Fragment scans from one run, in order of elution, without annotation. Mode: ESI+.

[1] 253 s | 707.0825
{99.0165, 43}; {124.8701, 48}; {131.0567, 278}; {132.0607, 78}; {139.9789, 225}; {146.8175, 42}; {149.0761, 40}; {151.0311, 91}; {156.0551, 69}; {173.0146, 103}; {180.9643, 40}; {192.9641, 42}; {214.0568, 156}; {216.0219, 136}; {216.0547, 47}; {248.0473, 1000}; {248.0894, 53}; {249.0497, 121}; {257.9783, 44}; {273.0433, 127}; {290.0044, 315}; {291.0001, 118}; {291.9969, 52}; {300.9862, 75}; {333.0092, 479}; {334.0084, 89}; {335.0097, 87}; {365.0352, 563}; {366.0381, 116}; {366.4262, 43}; {367.0243, 122}; {368.0442, 43}

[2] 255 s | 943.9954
{236.7913, 219}; {242.9282, 266}; {292.9291, 227}; {294.3240, 281}; {313.0157, 242}; {390.2268, 234}; {418.9163, 312}; {436.3340, 148}; {458.9404, 273}; {468.1704, 406}; {476.8749, 273}; {487.1872, 148}; {522.6871, 195}; {563.0377, 266}; {577.1845, 297}; {594.9536, 312}; {602.1258, 211}; {615.8780, 180}; {617.7662, 281}; {645.6776, 148}; {676.4969, 289}; {677.9316, 156}; {680.3693, 234}; {688.7061, 219}; {703.7463, 234}; {708.0877, 250}; {746.2325, 227}; {760.0128, 234}; {832.5327, 164}; {865.4529, 195}; {886.4521, 266}; {891.0505, 195}; {901.9965, 180}; {902.0209, 148}; {942.0143, 320}; {944.0022, 1000}

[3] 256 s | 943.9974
{135.0001, 410}; {194.1214, 291}; {237.1069, 321}; {268.9429, 209}; {345.8679, 239}; {442.5004, 261}; {476.7360, 157}; {528.9396, 336}; {537.4232, 202}; {537.8939, 306}; {562.9197, 52}; {574.8536, 224}; {579.8942, 269}; {606.7402, 231}; {618.8948, 164}; {631.8301, 381}; {643.2879, 194}; {645.7537, 172}; {662.6284, 90}; {671.7895, 313}; {675.6588, 202}; {685.4354, 134}; {702.7173, 187}; {703.7043, 269}; {760.8033, 82}; {777.2172, 216}; {794.6533, 127}; {800.6284, 284}; {922.0488, 142}; {943.9965, 1000}

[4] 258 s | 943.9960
{311.8514, 99}; {323.3000, 225}; {406.9185, 282}; {408.1962, 317}; {412.8659, 176}; {449.8237, 253}; {468.8513, 176}; {475.8066, 127}; {486.7878, 268}; {498.4939, 211}; {520.9098, 232}; {547.7802, 106}; {558.8521, 275}; {561.1128, 204}; {570.0776, 232}; {575.1401, 218}; {607.9273, 225}; {668.9297, 225}; {704.7925, 296}; {725.0244, 211}; {745.0102, 190}; {782.7815, 99}; {810.4858, 359}; {913.4751, 275}; {919.8746, 218}; {943.9888, 1000}; {943.9966, 613}

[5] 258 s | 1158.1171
{160.8044, 43}; {207.0294, 54}; {226.8765, 56}; {237.1107, 1000}; {238.1138, 177}; {239.0813, 49}; {239.1124, 45}; {273.1403, 44}; {305.1919, 44}; {428.8913, 41}; {453.0925, 41}; {597.7582, 53}; {624.0052, 41}; {671.1037, 45}; {685.5970, 41}; {783.9513, 45}; {826.6860, 47}; {830.0886, 45}; {837.6232, 43}; {943.9827, 187}; {995.4380, 61}; {1036.8136, 56}; {1119.9531, 53}; {1142.0342, 54}

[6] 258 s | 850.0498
{155.9827, 182}; {158.9898, 139}; {170.9879, 143}; {175.9975, 162}; {195.8918, 178}; {206.0340, 162}; {227.9239, 208}; {266.9133, 170}; {267.9972, 305}; {279.0831, 151}; {306.9573, 131}; {319.9056, 193}; {333.1579, 120}; {358.9403, 239}; {414.9025, 147}; {431.9633, 197}; {432.9525, 127}; {440.0171, 162}; {454.2456, 143}; {461.8061, 158}; {461.9943, 131}; {471.9809, 178}; {530.2314, 224}; {543.0577, 139}; {565.9413, 120}; {584.9666, 135}; {636.4211, 127}; {675.9767, 247}; {692.9699, 162}; {716.0012, 151}; {737.6999, 154}; {743.9404, 143}; {776.0637, 131}; {783.9903, 124}; {807.9940, 1000}; {808.9977, 189}

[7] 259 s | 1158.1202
{55.9243, 64}; {153.9164, 57}; {178.0788, 64}; {181.0525, 64}; {189.2277, 67}; {210.2433, 51}; {215.1020, 56}; {236.1608, 71}; {237.1096, 1000}; {238.1128, 173}; {239.0877, 91}; {239.1615, 64}; {239.7898, 59}; {241.0616, 91}; {241.1725, 61}; {242.1533, 96}; {255.1262, 51}; {259.0864, 59}; {283.1440, 47}; {442.0399, 45}; {467.2408, 76}; {492.3053, 57}; {530.9601, 54}; {537.3723, 62}; {678.2893, 45}; {765.5922, 45}; {777.1450, 59}; {854.7888, 74}; {874.3344, 56}; {889.8569, 47}; {943.7746, 47}; {943.9607, 118}; {945.0101, 98}; {1020.7328, 76}; {1042.4091, 72}; {1109.3809, 49}

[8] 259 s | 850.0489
{135.9708, 148}; {171.9939, 152}; {227.9299, 160}; {237.1160, 156}; {299.9297, 164}; {311.8759, 137}; {319.9269, 180}; {322.1271, 191}; {365.0329, 168}; {429.9510, 137}; {451.8392, 148}; {455.3235, 219}; {462.0027, 156}; {471.0559, 195}; {478.3756, 207}; {493.0474, 148}; {500.9897, 160}; {519.7610, 156}; {543.9576, 148}; {550.5598, 137}; {563.9725, 168}; {564.9000, 180}; {579.2808, 219}; {583.9559, 145}; {593.6727, 168}; {597.7483, 145}; {651.7709, 195}; {676.0046, 203}; {693.9078, 160}; {695.9839, 242}; {741.6835, 145}; {798.1692, 172}; {805.3884, 199}; {808.0038, 1000}; {809.0150, 449}; {810.0126, 266}

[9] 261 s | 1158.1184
{107.9678, 50}; {189.0334, 41}; {189.1265, 52}; {237.1100, 1000}; {238.1139, 137}; {241.0366, 70}; {241.0634, 64}; {255.1165, 42}; {600.9106, 44}; {723.4282, 46}; {944.0071, 122}

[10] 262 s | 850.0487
{221.0685, 174}; {228.9679, 162}; {248.9096, 253}; {254.9673, 158}; {327.9798, 126}; {340.0189, 111}; {348.9731, 150}; {361.8611, 142}; {382.1663, 119}; {429.9596, 209}; {431.9334, 166}; {433.9886, 123}; {440.0089, 170}; {451.9369, 107}; {461.9346, 154}; {534.0790, 107}; {537.4097, 111}; {538.9703, 186}; {543.9720, 162}; {564.9288, 134}; {564.9747, 146}; {567.8086, 107}; {618.7318, 150}; {630.9053, 126}; {631.7704, 182}; {634.5850, 119}; {685.0919, 142}; {709.0632, 138}; {805.9652, 111}; {807.9896, 1000}; {808.9768, 186}; {809.0272, 198}; {810.0272, 261}; {810.9734, 154}; {811.0868, 119}; {847.3286, 182}

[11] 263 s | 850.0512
{107.9761, 162}; {155.9778, 129}; {175.9817, 143}; {192.7816, 114}; {216.9303, 114}; {241.9491, 125}; {292.2485, 232}; {298.8693, 154}; {299.9092, 118}; {304.9834, 180}; {323.8979, 154}; {326.8885, 121}; {339.9308, 129}; {413.1815, 132}; {426.7384, 114}; {437.3160, 140}; {441.9983, 165}; {452.8597, 169}; {497.7833, 129}; {513.9064, 151}; {528.5967, 147}; {543.9534, 272}; {543.9952, 125}; {590.7187, 125}; {595.1191, 121}; {603.9542, 110}; {656.9490, 118}; {675.9890, 177}; {676.9785, 110}; {684.2222, 129}; {718.4319, 147}; {759.8104, 158}; {807.9986, 1000}; {808.1024, 132}; {809.0024, 235}; {809.9988, 228}

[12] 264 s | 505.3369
{133.9776, 79}; {190.1268, 106}; {237.1007, 62}; {238.0394, 91}; {240.0395, 135}; {242.1131, 99}; {251.0416, 87}; {251.0857, 89}; {262.8610, 72}; {293.1881, 91}; {302.9117, 60}; {303.0122, 96}; {313.2094, 77}; {318.0323, 77}; {320.2331, 67}; {333.8883, 82}; {342.0475, 127}; {342.7582, 99}; {342.8798, 103}; {349.2256, 111}; {353.8865, 101}; {357.1175, 137}; {368.8797, 67}; {370.9966, 87}; {372.8198, 99}; {379.1255, 77}; {385.0037, 53}; {389.2643, 75}; {392.8340, 89}; {393.1535, 62}; {422.8126, 96}; {450.3977, 48}; {459.0130, 87}; {480.0966, 106}; {482.3451, 118}; {505.3350, 1000}

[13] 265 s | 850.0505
{135.0371, 104}; {148.9618, 107}; {158.9697, 116}; {203.0339, 153}; {215.0961, 159}; {254.1637, 138}; {308.9584, 116}; {339.9489, 193}; {344.9209, 104}; {372.9005, 180}; {387.6834, 138}; {391.9705, 116}; {404.9094, 131}; {406.2401, 122}; {444.7933, 128}; {459.9942, 156}; {471.9649, 125}; {484.2615, 104}; {492.9855, 138}; {543.9492, 122}; {563.9665, 104}; {564.9803, 122}; {577.4524, 122}; {583.9751, 107}; {626.2983, 110}; {628.7570, 104}; {655.9739, 119}; {670.0417, 107}; {674.2936, 113}; {675.9620, 293}; {677.0096, 104}; {715.6974, 128}; {807.9929, 1000}; {808.2263, 119}; {808.9691, 174}; {810.0152, 116}

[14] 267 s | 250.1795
{121.9428, 304}; {136.0683, 402}; {142.0718, 391}; {148.1225, 467}; {151.0117, 457}; {155.8907, 370}; {166.9777, 543}; {216.9494, 1000}; {219.0842, 359}; {222.1379, 304}

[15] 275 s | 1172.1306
{74.0540, 55}; {76.8791, 69}; {110.0854, 57}; {150.1300, 51}; {226.8194, 84}; {241.7663, 46}; {246.2962, 86}; {249.1091, 60}; {249.1499, 55}; {250.1825, 64}; {251.0416, 61}; {251.1254, 1000}; {252.1254, 172}; {253.1405, 103}; {269.1158, 51}; {273.0217, 75}; {291.1367, 91}; {492.9369, 75}; {553.1733, 52}; {555.5960, 52}; {596.8678, 49}; {615.7644, 71}; {667.7460, 55}; {735.1718, 69}; {747.3693, 46}; {856.7509, 69}; {860.7227, 64}; {883.4208, 75}; {906.2346, 48}; {925.6721, 60}; {943.9951, 236}; {945.0095, 61}; {977.9889, 55}; {1011.4828, 48}; {1040.9252, 75}; {1054.9447, 58}

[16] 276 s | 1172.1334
{100.0889, 61}; {234.8903, 43}; {241.9614, 43}; {244.9426, 53}; {249.0150, 47}; {250.1731, 88}; {251.0511, 56}; {251.0885, 66}; {251.1252, 1000}; {252.1248, 111}; {269.1421, 56}; {322.1594, 47}; {336.7640, 50}; {383.2563, 51}; {556.1970, 40}; {575.8754, 58}; {645.9460, 77}; {652.1522, 40}; {726.8369, 45}; {766.9368, 48}; {774.8223, 55}; {795.7872, 48}; {817.8343, 42}; {835.0504, 40}; {943.9992, 172}; {944.9517, 53}; {944.9919, 56}; {945.9859, 53}; {951.1693, 63}; {989.6694, 53}; {1005.9523, 45}; {1083.5278, 48}; {1106.6252, 40}

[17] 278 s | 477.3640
{52.9900, 64}; {63.0769, 63}; {72.9551, 47}; {86.9901, 44}; {127.9536, 52}; {134.0998, 83}; {147.1866, 41}; {161.1175, 78}; {201.1077, 42}; {210.2030, 63}; {250.1786, 1000}; {251.0732, 59}; {251.1254, 403}; {251.1776, 188}; {252.1263, 74}; {252.1877, 68}; {285.0999, 80}; {286.1629, 64}; {295.1886, 46}; {307.9972, 58}; {313.9955, 69}; {325.2209, 96}; {331.2171, 68}; {359.2383, 68}; {379.0326, 59}; {398.9483, 73}; {458.2800, 61}; {461.0578, 51}; {474.3056, 68}

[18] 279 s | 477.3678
{101.8789, 112}; {121.0193, 93}; {130.9358, 147}; {136.0938, 104}; {198.1406, 72}; {199.0213, 88}; {223.9302, 112}; {241.1262, 147}; {249.1500, 107}; {249.1940, 131}; {250.1799, 1000}; {251.1226, 149}; {251.1817, 259}; {251.9159, 48}; {252.2034, 120}; {266.0848, 112}; {269.0506, 125}; {276.1053, 75}; {285.1067, 67}; {299.1617, 128}; {316.0832, 75}; {321.1099, 93}; {323.1496, 96}; {331.2062, 133}; {347.1979, 144}; {361.2516, 75}; {399.1630, 123}; {430.2401, 91}; {475.3031, 75}

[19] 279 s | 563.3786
{242.9252, 39}; {250.1706, 103}; {251.1773, 101}; {272.1674, 101}; {277.9571, 89}; {295.7805, 37}; {299.7919, 84}; {313.2166, 111}; {327.0215, 54}; {330.9781, 118}; {331.2099, 86}; {334.2339, 76}; {338.8820, 64}; {365.0215, 22}; {378.0839, 59}; {396.9790, 108}; {409.1054, 96}; {430.0750, 108}; {440.0629, 84}; {444.1724, 135}; {475.4940, 76}; {478.8155, 86}; {478.8460, 47}; {484.1478, 103}; {496.7978, 57}; {503.0902, 113}; {507.2773, 67}; {514.7593, 79}; {514.9941, 62}; {519.1623, 74}; {535.2062, 99}; {542.2602, 62}; {561.3154, 54}; {563.3747, 1000}

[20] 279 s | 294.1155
{98.1056, 301}; {103.8977, 289}; {119.0524, 211}; {140.9236, 247}; {150.0228, 241}; {150.0935, 307}; {152.0407, 151}; {163.0076, 235}; {173.0893, 199}; {181.0874, 235}; {182.0904, 235}; {187.0874, 169}; {187.1500, 247}; {206.0483, 169}; {207.1411, 223}; {208.9582, 253}; {210.0875, 217}; {210.1424, 187}; {211.0695, 193}; {218.1367, 163}; {223.0822, 163}; {235.0611, 181}; {239.9656, 199}; {250.0839, 181}; {251.0942, 1000}; {251.1236, 96}; {252.0928, 241}; {252.1718, 48}; {262.9998, 241}; {264.1307, 217}; {266.1147, 277}; {278.1429, 301}; {280.0814, 187}

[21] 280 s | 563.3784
{213.9214, 31}; {250.1814, 26}; {273.1632, 37}; {302.9637, 30}; {310.9276, 28}; {326.8631, 49}; {338.0909, 31}; {339.2850, 27}; {342.9167, 25}; {349.9103, 38}; {351.7071, 39}; {358.8120, 39}; {361.2553, 27}; {362.1070, 27}; {380.9180, 33}; {389.1739, 38}; {395.9881, 34}; {430.9503, 25}; {436.9953, 30}; {450.4019, 27}; {456.8536, 34}; {464.0497, 26}; {482.7430, 31}; {507.9184, 28}; {512.4633, 28}; {520.2057, 26}; {520.3328, 34}; {524.7641, 33}; {524.8599, 38}; {541.8615, 28}; {548.7679, 48}; {559.3460, 30}; {561.2257, 28}; {561.5416, 32}; {561.6548, 28}; {563.3726, 1000}

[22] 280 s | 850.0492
{155.1436, 182}; {167.9332, 191}; {175.9921, 206}; {230.9203, 187}; {250.1720, 201}; {251.1299, 158}; {258.9582, 187}; {304.9276, 201}; {350.9647, 182}; {353.8528, 153}; {407.9467, 163}; {414.8578, 158}; {431.8680, 158}; {431.9839, 153}; {451.1668, 182}; {466.7848, 211}; {490.8005, 172}; {494.9584, 153}; {511.8057, 206}; {514.1542, 153}; {523.9667, 163}; {524.9556, 215}; {543.9762, 273}; {552.0224, 148}; {563.9731, 311}; {596.5518, 239}; {616.0065, 172}; {628.9716, 163}; {655.9847, 172}; {676.0001, 172}; {676.1243, 158}; {693.9894, 182}; {788.2086, 153}; {807.9935, 1000}; {808.6450, 182}; {809.0057, 278}

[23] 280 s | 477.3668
{83.1010, 141}; {102.0135, 120}; {112.0824, 127}; {149.8908, 97}; {185.1758, 167}; {228.7720, 67}; {248.0046, 100}; {248.1582, 127}; {249.1468, 94}; {250.1772, 1000}; {250.8650, 110}; {251.1204, 100}; {251.1830, 512}; {252.7663, 84}; {253.1493, 141}; {287.0894, 137}; {290.9093, 84}; {299.9194, 94}; {308.1613, 120}; {316.0973, 77}; {320.9102, 177}; {335.1660, 47}; {354.2011, 114}; {357.8174, 104}; {368.8109, 114}; {419.2474, 107}; {448.2504, 100}; {474.0584, 104}; {474.3011, 84}; {475.3073, 234}

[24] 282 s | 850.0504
{236.9690, 159}; {248.9238, 164}; {249.9989, 299}; {258.9615, 164}; {267.9222, 210}; {271.9704, 290}; {288.0074, 210}; {329.9867, 201}; {338.8306, 187}; {348.8836, 201}; {356.1028, 173}; {389.8339, 154}; {392.0612, 182}; {396.8679, 220}; {443.1872, 154}; {460.9766, 168}; {502.8223, 150}; {511.8418, 150}; {514.9985, 164}; {516.3906, 164}; {523.9712, 192}; {525.7084, 234}; {543.9412, 154}; {555.3147, 173}; {657.8519, 210}; {675.9536, 154}; {676.6627, 187}; {719.5255, 154}; {721.6145, 192}; {742.7409, 154}; {743.9998, 154}; {751.0739, 173}; {807.3778, 238}; {808.0021, 1000}; {808.9875, 238}; {810.0040, 206}

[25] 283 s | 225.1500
{47.9052, 166}; {89.9346, 201}; {101.9470, 201}; {105.0654, 188}; {106.0797, 210}; {107.0907, 183}; {108.0567, 201}; {109.0625, 280}; {109.0770, 179}; {110.0666, 227}; {115.0582, 201}; {119.0893, 240}; {120.9711, 240}; {121.0671, 292}; {126.0699, 218}; {131.0884, 170}; {132.0861, 175}; {137.1290, 253}; {149.0581, 341}; {149.0930, 192}; {151.1120, 179}; {152.0849, 197}; {156.0833, 310}; {167.0704, 231}; {168.0829, 197}; {170.0958, 445}; {171.1043, 1000}; {172.1088, 223}; {177.0943, 345}; {178.0656, 214}; {184.1163, 231}; {186.1033, 192}; {195.1008, 432}; {209.1223, 166}; {210.1229, 397}; {225.1509, 816}

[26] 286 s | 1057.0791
{130.0673, 263}; {134.9984, 483}; {136.0707, 644}; {136.0892, 424}; {138.0629, 331}; {140.9662, 432}; {154.0919, 254}; {207.7747, 441}; {310.0966, 313}; {356.1781, 381}; {381.7422, 229}; {454.2075, 195}; {462.1270, 237}; {500.0817, 271}; {508.8835, 254}; {589.8724, 263}; {624.3037, 280}; {655.1953, 297}; {683.1345, 254}; {700.3507, 339}; {711.9597, 288}; {717.4134, 254}; {742.7521, 195}; {755.1817, 331}; {797.6187, 331}; {808.5946, 229}; {847.8846, 288}; {886.9446, 203}; {902.6559, 297}; {909.4495, 381}; {920.8046, 381}; {943.9684, 1000}; {944.0123, 432}; {944.9922, 500}; {945.9775, 466}; {1000.0150, 288}

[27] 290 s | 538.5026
{108.0444, 305}; {112.8402, 237}; {179.0790, 290}; {191.0831, 1000}; {205.0611, 305}; {219.0743, 702}; {220.0900, 336}; {240.8761, 290}; {240.9626, 321}; {254.9514, 328}; {255.9502, 260}; {258.8079, 267}; {262.8644, 305}; {274.0292, 229}; {291.0521, 290}; {299.0486, 542}; {300.0609, 443}; {301.0477, 336}; {313.1991, 275}; {329.9796, 290}; {330.0773, 305}; {339.9271, 237}; {357.1779, 359}; {386.4776, 321}; {395.2007, 237}; {404.4972, 389}; {433.9299, 244}; {451.4885, 237}; {453.9361, 405}; {480.3019, 305}; {495.8447, 290}; {505.1964, 237}; {506.2112, 275}; {507.8918, 282}; {511.1624, 328}; {536.2421, 305}

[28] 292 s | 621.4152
{133.9777, 211}; {203.0596, 184}; {218.1133, 215}; {245.9717, 179}; {255.1548, 135}; {257.1712, 94}; {295.2162, 179}; {295.9107, 58}; {313.0442, 144}; {325.9753, 197}; {373.3583, 193}; {378.1306, 103}; {378.6881, 63}; {385.2266, 166}; {398.8134, 220}; {410.8183, 85}; {466.9659, 54}; {472.8333, 45}; {500.8298, 157}; {543.5311, 85}; {583.2592, 135}; {619.3954, 130}; {621.4144, 1000}

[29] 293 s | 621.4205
{160.9887, 82}; {167.1605, 187}; {203.0652, 128}; {207.0381, 131}; {234.9666, 121}; {254.1131, 115}; {258.9232, 105}; {259.8881, 118}; {263.1161, 108}; {268.1146, 85}; {286.1058, 161}; {296.1984, 128}; {298.9106, 154}; {370.9356, 138}; {390.8486, 79}; {412.6881, 72}; {419.9734, 82}; {431.1696, 125}; {439.9797, 105}; {455.9908, 121}; {469.2222, 85}; {474.9389, 111}; {487.3238, 111}; {508.7714, 125}; {513.5185, 125}; {515.8890, 105}; {521.1735, 95}; {538.0234, 115}; {545.1238, 92}; {575.4220, 111}; {575.5032, 102}; {595.6047, 105}; {601.7650, 102}; {618.9248, 102}; {619.7322, 85}; {621.4199, 1000}

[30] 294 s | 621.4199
{135.0024, 53}; {178.9032, 55}; {206.0826, 49}; {219.8538, 32}; {271.1538, 30}; {273.1698, 35}; {314.8672, 39}; {329.1774, 46}; {331.2063, 31}; {345.0614, 47}; {361.2101, 41}; {361.8193, 49}; {371.2306, 39}; {394.7931, 48}; {397.2328, 35}; {414.0394, 54}; {420.2098, 39}; {439.8292, 48}; {445.2973, 35}; {447.2987, 34}; {449.4395, 35}; {452.2075, 32}; {456.0118, 39}; {457.7560, 31}; {482.0043, 51}; {493.9628, 51}; {498.4716, 58}; {545.3466, 54}; {555.8448, 55}; {558.0054, 32}; {561.3673, 38}; {565.3969, 48}; {574.0046, 30}; {594.5848, 32}; {619.2761, 43}; {621.4152, 1000}

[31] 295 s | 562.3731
{102.0919, 500}; {114.1250, 370}; {120.0534, 398}; {123.1148, 296}; {163.1118, 315}; {198.8921, 306}; {203.1474, 426}; {218.9340, 361}; {219.1284, 296}; {219.1775, 324}; {235.0702, 398}; {241.1479, 222}; {249.0840, 278}; {249.1060, 324}; {279.9315, 250}; {284.9790, 454}; {285.0932, 333}; {297.9168, 250}; {306.2028, 444}; {313.1848, 324}; {316.1151, 435}; {321.9450, 222}; {328.1490, 398}; {360.1026, 463}; {362.2694, 1000}; {362.9370, 231}; {363.2821, 296}; {384.3324, 241}; {386.4539, 343}; {388.2950, 324}; {442.9652, 389}; {482.8437, 287}; {483.7888, 306}; {505.3427, 287}; {518.7452, 333}; {534.7827, 296}

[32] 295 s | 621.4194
{155.0643, 19}; {186.9812, 17}; {202.1133, 17}; {230.1226, 14}; {261.0861, 18}; {264.1857, 19}; {287.8015, 14}; {298.0851, 16}; {303.6778, 18}; {311.7986, 16}; {313.0862, 15}; {318.1530, 15}; {319.0483, 17}; {323.2068, 15}; {331.2642, 16}; {337.0050, 17}; {345.1797, 16}; {357.7987, 24}; {359.2383, 27}; {363.6577, 20}; {387.1468, 22}; {391.9588, 23}; {392.3963, 20}; {402.8536, 14}; {421.9578, 17}; {471.9592, 14}; {481.5587, 18}; {482.4370, 15}; {484.0909, 15}; {508.0351, 14}; {555.9199, 18}; {563.7039, 19}; {572.7036, 18}; {593.8620, 15}; {610.0342, 15}; {621.4180, 1000}

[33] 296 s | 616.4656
{101.0929, 615}; {115.0731, 461}; {123.0707, 1000}; {132.9889, 731}; {170.9879, 154}; {227.9570, 692}; {231.0414, 750}; {271.0981, 654}; {298.8794, 327}; {329.7337, 789}; {346.9829, 577}; {356.2080, 635}; {359.1402, 692}; {364.8505, 654}; {375.4222, 789}; {383.1316, 846}; {406.8542, 577}; {418.9501, 404}; {438.7238, 808}; {447.8798, 423}; {486.9677, 577}; {498.0096, 558}; {504.2918, 596}; {505.0653, 711}; {527.0510, 385}; {556.8824, 846}; {566.3296, 519}; {613.8795, 596}; {614.4812, 789}

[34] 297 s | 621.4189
{98.9888, 21}; {135.0070, 14}; {167.1218, 18}; {182.0985, 22}; {183.0936, 14}; {194.0381, 21}; {207.0952, 16}; {239.0508, 19}; {241.9428, 19}; {246.2557, 15}; {253.0354, 14}; {277.1778, 18}; {333.7356, 15}; {349.1550, 17}; {349.9923, 17}; {356.6927, 23}; {424.6849, 17}; {427.7749, 16}; {455.6633, 14}; {461.2800, 20}; {466.1659, 22}; {481.4932, 16}; {485.0240, 14}; {502.7331, 23}; {509.0225, 14}; {539.5569, 15}; {545.3564, 16}; {554.6067, 22}; {574.2382, 17}; {590.1670, 15}; {591.2839, 20}; {597.3105, 18}; {605.7894, 19}; {609.4542, 20}; {618.3453, 15}; {621.4184, 1000}

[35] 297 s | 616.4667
{117.0909, 579}; {145.0214, 684}; {218.9311, 597}; {221.0180, 754}; {229.0912, 263}; {297.0688, 509}; {331.0396, 404}; {334.1466, 597}; {341.2492, 1000}; {379.8545, 193}; {389.2486, 825}; {400.7431, 491}; {422.8290, 544}; {443.2417, 1000}; {446.1586, 649}; {455.8418, 438}; {459.5547, 544}; {504.9131, 526}; {552.2984, 649}; {590.3701, 702}

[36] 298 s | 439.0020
{48.9830, 97}; {70.9193, 78}; {75.0887, 114}; {109.1020, 97}; {139.0163, 126}; {142.0742, 85}; {144.8753, 102}; {146.9500, 92}; {148.0160, 111}; {158.9772, 107}; {165.1465, 145}; {170.8968, 114}; {180.0978, 114}; {180.9863, 870}; {181.2079, 128}; {182.9867, 1000}; {183.9891, 114}; {185.9702, 85}; {228.1463, 78}; {235.0550, 81}; {237.0395, 92}; {251.8748, 92}; {253.0449, 118}; {257.0179, 78}; {269.0081, 78}; {276.1780, 83}; {282.1971, 133}; {303.9796, 90}; {309.8792, 107}; {314.2141, 92}; {323.2212, 104}; {327.1223, 97}; {345.1132, 109}; {356.2230, 111}; {396.2853, 88}; {417.0254, 102}

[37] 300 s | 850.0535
{183.9645, 248}; {241.0892, 122}; {245.9373, 147}; {248.9145, 129}; {253.9608, 182}; {267.0044, 133}; {286.9547, 196}; {314.9202, 133}; {316.1010, 147}; {319.9377, 217}; {328.9644, 126}; {329.9579, 143}; {337.9850, 189}; {387.1821, 147}; {409.9392, 143}; {451.9621, 171}; {466.9055, 147}; {469.1099, 133}; {475.7893, 126}; {479.8483, 154}; {480.0052, 136}; {506.7934, 140}; {554.8178, 161}; {558.7910, 154}; {561.9759, 175}; {564.9880, 164}; {628.6575, 196}; {655.9719, 140}; {668.0703, 220}; {675.1417, 126}; {675.9734, 157}; {682.3907, 129}; {695.9910, 241}; {807.9899, 1000}; {808.7812, 164}; {809.0214, 238}

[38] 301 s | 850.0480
{52.0036, 171}; {158.9823, 189}; {212.9996, 212}; {221.9481, 175}; {270.9736, 175}; {272.1280, 198}; {276.9691, 161}; {320.9193, 184}; {342.8099, 171}; {359.9515, 249}; {370.9392, 272}; {399.0675, 184}; {429.9553, 189}; {439.9418, 184}; {441.9856, 221}; {451.9451, 189}; {492.0139, 194}; {492.0801, 189}; {523.9530, 180}; {523.9986, 267}; {547.9944, 184}; {552.0646, 171}; {563.9781, 217}; {583.9865, 230}; {591.4587, 226}; {593.3188, 221}; {659.1185, 161}; {672.0784, 189}; {675.9656, 180}; {676.9476, 198}; {685.6959, 189}; {693.9551, 166}; {807.9954, 1000}; {808.5829, 175}; {809.0069, 309}; {830.9545, 180}

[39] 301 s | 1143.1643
{127.8298, 159}; {148.9399, 143}; {163.1880, 127}; {176.9863, 159}; {219.0577, 117}; {220.9914, 162}; {222.1586, 1000}; {223.1593, 240}; {258.1998, 182}; {315.1462, 136}; {317.1314, 81}; {357.8853, 123}; {400.8706, 153}; {408.1438, 101}; {468.0629, 81}; {511.0452, 162}; {537.5709, 71}; {548.7587, 166}; {595.1577, 104}; {615.3448, 143}; {721.8391, 153}; {724.4081, 120}; {760.7649, 101}; {768.9111, 130}; {778.2719, 127}; {788.6111, 71}; {799.6207, 88}; {860.8455, 68}; {889.7917, 117}; {906.0012, 130}; {943.9891, 101}; {986.5848, 114}; {1014.8851, 88}; {1017.0547, 91}; {1041.6062, 84}; {1056.4324, 104}

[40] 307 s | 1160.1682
{50.8958, 182}; {123.1391, 186}; {148.9618, 145}; {226.8315, 141}; {237.1039, 152}; {237.1806, 129}; {239.0816, 175}; {239.1154, 125}; {239.1624, 1000}; {240.1637, 418}; {241.1625, 175}; {242.0822, 205}; {242.1472, 133}; {252.0960, 145}; {257.1778, 198}; {285.1067, 167}; {289.0386, 141}; {317.1634, 141}; {582.4853, 167}; {586.7778, 129}; {663.3152, 145}; {705.6645, 202}; {732.6811, 198}; {773.1722, 202}; {831.5457, 141}; {854.1724, 171}; {868.1428, 179}; {870.0380, 152}; {879.1494, 148}; {943.9235, 137}; {943.9838, 281}; {944.0500, 133}; {944.9962, 179}; {1001.2045, 202}; {1023.7303, 141}; {1056.4066, 148}

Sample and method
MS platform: maXis
Study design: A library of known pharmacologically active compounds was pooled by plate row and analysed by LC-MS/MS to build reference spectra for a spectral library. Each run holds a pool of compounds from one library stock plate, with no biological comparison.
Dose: 10 µM
Extract: methanol
Run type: standard
Dataset: NIH Pharmacologically Active Library
Repository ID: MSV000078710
